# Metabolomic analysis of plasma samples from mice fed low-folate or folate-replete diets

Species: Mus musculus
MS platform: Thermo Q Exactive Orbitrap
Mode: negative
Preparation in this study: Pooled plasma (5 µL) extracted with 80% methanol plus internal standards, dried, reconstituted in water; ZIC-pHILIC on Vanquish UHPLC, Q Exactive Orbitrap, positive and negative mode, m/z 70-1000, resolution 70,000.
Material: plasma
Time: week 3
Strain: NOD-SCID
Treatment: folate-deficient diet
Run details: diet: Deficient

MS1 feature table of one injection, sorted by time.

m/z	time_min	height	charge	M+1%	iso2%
172.062	3.78	1.4e5	-	-	-
173.046	3.78	1.1e5	-	-	-
283.083	3.78	7.6e4	-	-	-
145.051	3.78	7.4e4	-	-	-
120.997	3.78	3.5e4	-	-	-
133.992	3.80	3.1e5	-	-	-
147.067	3.80	1.6e5	-	-	-
227.998	3.80	1.1e5	-	-	-
119.976	3.80	4.1e4	-	-	-
229.083	3.82	1.2e5	-	-	-
109.030	3.82	8.1e4	-	-	-
335.136	3.86	2.1e5	1	16	-
154.015	3.86	1.5e5	-	-	-
162.078	3.86	8.5e4	-	-	-
210.045	3.86	4.7e4	-	-	-
229.120	3.86	4.6e4	-	-	-
243.124	3.88	4.9e4	-	-	-
160.992	3.88	3.1e4	-	-	-
207.088	3.90	6.7e4	-	-	-
261.044	3.92	2.0e5	1	17	-
134.010	3.92	8.3e4	-	-	-
200.003	3.92	5.5e4	-	-	-
429.081	3.92	5.1e4	-	-	-
139.040	3.92	5.1e4	-	-	-
179.002	3.92	3.2e4	-	-	-
111.020	3.94	3.2e5	-	-	-
115.999	3.94	1.0e5	-	-	-
257.140	3.94	4.9e4	-	-	-
202.018	3.94	4.4e4	-	-	-
252.088	3.94	3.7e4	-	-	-
79.957	3.98	1.4e5	-	-	-
229.145	3.98	4.4e4	-	-	-
251.079	4.00	6.5e4	-	-	-
145.015	4.00	5.3e4	-	-	-
220.066	4.00	3.4e4	-	-	-
126.953	4.02	6.4e4	-	-	-
378.033	4.02	3.9e4	-	-	-
461.161	4.02	3.7e4	-	-	-
136.041	4.02	3.2e4	-	-	-
158.062	4.04	4.2e4	-	-	-
423.091	4.06	5.9e4	-	-	-
172.098	4.06	4.1e4	-	-	-
79.957	4.08	1.8e5	-	-	-
233.985	4.08	8.0e4	-	-	-
213.002	4.08	6.7e4	-	-	-
132.045	4.08	5.9e4	-	-	-
463.946	4.08	5.4e4	-	-	-
385.968	4.08	3.6e4	-	-	-
138.988	4.08	3.4e4	-	-	-
827.076	4.08	3.3e4	-	-	-
165.056	4.12	7.9e4	-	-	-
469.141	4.14	6.3e4	-	-	-
148.906	4.16	9.8e4	-	-	-
107.050	4.16	8.8e4	-	-	-
159.030	4.16	6.2e4	-	-	-
81.046	4.16	4.6e4	-	-	-
195.114	4.16	3.1e4	-	-	-
197.046	4.18	7.6e4	-	-	-
353.001	4.18	7.1e4	-	-	-
225.150	4.18	3.4e4	-	-	-
132.057	4.18	3.3e4	-	-	-
222.078	4.20	2.3e5	1	12	-
185.010	4.20	4.2e4	-	-	-
188.093	4.22	1.6e5	-	-	-
171.030	4.22	5.0e4	-	-	-
97.030	4.22	3.9e4	-	-	-
128.942	4.24	1.9e5	-	-	-
164.987	4.24	9.4e4	-	-	-
106.041	4.24	9.0e4	-	-	-
130.939	4.24	6.4e4	-	-	-
237.840	4.24	3.4e4	-	-	-
260.918	4.24	3.4e4	-	-	-
311.169	4.24	3.2e4	-	-	-
178.881	4.28	2.3e5	-	-	-
131.072	4.28	1.2e5	-	-	-
180.879	4.28	1.1e5	-	-	-
111.009	4.30	1.1e5	-	-	-
208.062	4.30	7.9e4	-	-	-
256.131	4.30	7.1e4	-	-	-
284.992	4.30	3.9e4	-	-	-
103.044	4.30	3.3e4	-	-	-
235.842	4.30	3.2e4	-	-	-
212.141	4.30	3.1e4	-	-	-
112.041	4.32	1.6e5	-	-	-
187.062	4.32	1.2e5	-	-	-
187.025	4.32	4.3e4	-	-	-
292.892	4.32	3.9e4	-	-	-
217.036	4.32	3.3e4	-	-	-
238.120	4.34	4.4e4	-	-	-
178.051	4.36	1.4e5	-	-	-
155.047	4.36	3.2e4	-	-	-
169.015	4.38	8.3e4	-	-	-
276.932	4.40	1.1e5	-	-	-
396.866	4.40	5.9e4	-	-	-
181.018	4.40	4.0e4	-	-	-
121.043	4.40	3.6e4	-	-	-
288.157	4.42	8.0e4	-	-	-
272.884	4.42	3.6e4	-	-	-
134.047	4.44	7.2e4	-	-	-
197.155	4.44	5.3e4	-	-	-
151.007	4.44	4.7e4	-	-	-
387.142	4.44	3.2e4	-	-	-
158.083	4.46	7.1e4	-	-	-
217.120	4.46	5.5e4	-	-	-
273.081	4.48	3.5e4	-	-	-
220.937	4.50	7.3e4	-	-	-
219.088	4.52	1.5e5	-	-	-
113.025	4.52	6.4e4	-	-	-
467.142	4.52	3.1e4	-	-	-
215.104	4.56	8.4e4	-	-	-
197.958	4.56	5.6e4	-	-	-
380.906	4.56	4.5e4	-	-	-
275.936	4.56	3.3e4	-	-	-
86.025	4.58	4.0e4	-	-	-
145.015	4.60	9.1e4	-	-	-
142.051	4.60	7.9e4	-	-	-
397.115	4.60	7.7e4	-	-	-
293.117	4.60	5.0e4	-	-	-
348.043	4.62	1.1e5	-	-	-
101.025	4.62	9.6e4	-	-	-
202.073	4.62	7.4e4	-	-	-
103.999	4.62	6.1e4	-	-	-
195.034	4.62	3.4e4	-	-	-
99.009	4.64	6.2e4	-	-	-
167.083	4.66	1.5e5	-	-	-
174.078	4.66	1.3e5	-	-	-
256.156	4.66	9.1e4	-	-	-
392.070	4.66	3.4e4	-	-	-
155.002	4.68	4.5e4	-	-	-
112.972	4.68	3.6e4	-	-	-
164.058	4.68	3.1e4	-	-	-
117.020	4.72	1.1e5	-	-	-
118.051	4.72	3.1e4	-	-	-
400.055	4.74	6.5e4	-	-	-
440.873	4.74	3.5e4	-	-	-
129.020	4.76	1.2e5	-	-	-
185.046	4.76	6.8e4	-	-	-
208.857	4.78	4.5e4	-	-	-
144.031	4.78	3.4e4	-	-	-
298.914	4.80	1.1e5	-	-	-
221.031	4.80	7.4e4	-	-	-
110.958	4.80	7.3e4	-	-	-
419.012	4.80	5.9e4	-	-	-
223.077	4.80	3.5e4	-	-	-
239.113	4.82	3.1e4	-	-	-
147.067	4.84	1.3e5	-	-	-
164.003	4.84	5.0e4	-	-	-
145.087	4.84	3.7e4	-	-	-
174.056	4.86	5.4e4	-	-	-
307.050	4.86	4.3e4	-	-	-
188.057	4.86	3.8e4	-	-	-
235.073	4.88	4.8e4	-	-	-
306.059	4.88	3.1e4	-	-	-
185.094	4.90	4.4e4	-	-	-
425.014	4.92	9.1e4	-	-	-
139.999	4.94	1.0e5	-	-	-
204.065	4.96	5.5e4	-	-	-
270.016	4.98	4.3e4	-	-	-
164.079	4.98	4.1e4	-	-	-
756.561	4.98	3.4e4	-	-	-
256.920	5.00	1.3e5	-	-	-
340.093	5.00	4.9e4	-	-	-
294.042	5.00	4.7e4	-	-	-
454.151	5.00	3.9e4	-	-	-
243.063	5.02	3.2e5	1	12	-
334.897	5.02	1.1e5	-	-	-
265.045	5.02	7.6e4	-	-	-
93.001	5.02	4.8e4	-	-	-
188.898	5.02	3.5e4	-	-	-
147.046	5.04	3.3e5	1	11	-
156.076	5.04	1.5e5	-	-	-
351.134	5.04	1.0e5	1	20	-
361.161	5.04	9.1e4	-	-	-
130.051	5.04	8.8e4	-	-	-
331.037	5.04	4.6e4	-	-	-
173.096	5.06	3.0e5	-	-	-
164.065	5.06	5.9e4	-	-	-
84.009	5.06	5.5e4	-	-	-
164.063	5.06	3.2e4	-	-	-
408.142	5.08	2.5e5	1	21	-
329.040	5.08	1.5e5	-	-	-
418.169	5.10	1.3e5	-	-	-
135.045	5.10	8.7e4	-	-	-
163.041	5.10	6.7e4	-	-	-
425.121	5.10	6.0e4	-	-	-
420.185	5.10	5.1e4	-	-	-
96.985	5.10	4.1e4	-	-	-
410.089	5.10	3.8e4	-	-	-
148.062	5.10	3.3e4	-	-	-
338.038	5.12	3.4e5	1	12	7
410.158	5.12	8.4e4	-	-	-
174.041	5.12	6.4e4	-	-	-
375.160	5.12	5.9e4	-	-	-
127.040	5.12	5.1e4	-	-	-
279.040	5.12	4.2e4	-	-	-
214.092	5.12	3.3e4	-	-	-
348.065	5.14	1.9e5	-	-	-
267.060	5.14	6.9e4	-	-	-
159.030	5.14	6.3e4	-	-	-
427.030	5.14	4.1e4	-	-	-
